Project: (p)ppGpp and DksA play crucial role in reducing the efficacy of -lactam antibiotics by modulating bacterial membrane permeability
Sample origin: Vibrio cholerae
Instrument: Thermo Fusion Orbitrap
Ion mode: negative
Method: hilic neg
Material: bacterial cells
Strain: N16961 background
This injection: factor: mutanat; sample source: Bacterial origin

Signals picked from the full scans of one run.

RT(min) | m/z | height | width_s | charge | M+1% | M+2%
3.01 | 154.975 | 3.2e4 | 12 | - | - | -
3.01 | 117.004 | 3.1e4 | 5 | - | - | -
3.01 | 286.867 | 1.6e4 | 23 | - | - | -
3.01 | 333.023 | 1.5e4 | 11 | - | - | -
3.01 | 261.002 | 1.3e4 | 11 | - | - | -
3.01 | 117.033 | 1.1e4 | 11 | - | - | -
3.01 | 308.969 | 9.7e3 | 7 | - | - | -
3.01 | 596.404 | 8.4e3 | 11 | - | - | -
3.01 | 139.001 | 8.3e3 | 12 | - | - | -
3.01 | 154.982 | 7.9e3 | 7 | - | - | -
3.01 | 422.846 | 7.8e3 | 12 | - | - | -
3.01 | 393.074 | 7.6e3 | 7 | - | - | -
3.01 | 322.843 | 5.7e3 | 14 | - | - | -
3.01 | 424.862 | 5.5e3 | 11 | - | - | -
3.04 | 458.823 | 2.6e4 | 11 | - | - | -
3.04 | 214.996 | 2.5e4 | 14 | - | - | -
3.04 | 420.867 | 2.1e4 | 12 | - | - | -
3.04 | 264.885 | 2.1e4 | 16 | - | - | -
3.04 | 330.961 | 1.7e4 | 11 | - | - | -
3.04 | 266.882 | 1.6e4 | 16 | - | - | -
3.04 | 216.945 | 1.6e4 | 18 | - | - | -
3.04 | 386.888 | 1.5e4 | 12 | - | - | -
3.04 | 466.940 | 1.5e4 | 9 | - | - | -
3.04 | 332.940 | 1.4e4 | 12 | - | - | -
3.04 | 368.916 | 1.3e4 | 11 | - | - | -
3.04 | 502.917 | 1.1e4 | 7 | - | - | -
3.04 | 312.956 | 1.1e4 | 9 | - | - | -
3.04 | 542.871 | 9.9e3 | 7 | - | - | -
3.04 | 444.846 | 8.5e3 | 14 | - | - | -
3.04 | 264.875 | 7.8e3 | 9 | - | - | -
3.04 | 532.756 | 7.2e3 | 12 | - | - | -
3.04 | 268.879 | 5.0e3 | 7 | - | - | -
3.07 | 335.039 | 4.2e4 | 14 | 1 | 13 | -
3.07 | 117.005 | 3.7e4 | 7 | - | - | -
3.07 | 173.009 | 3.1e4 | 37 | - | - | -
3.07 | 117.031 | 2.4e4 | 11 | - | - | -
3.07 | 428.985 | 2.3e4 | 9 | - | - | -
3.07 | 422.864 | 1.6e4 | 11 | - | - | -
3.07 | 294.984 | 1.4e4 | 11 | - | - | -
3.07 | 244.982 | 1.3e4 | 110 | - | - | -
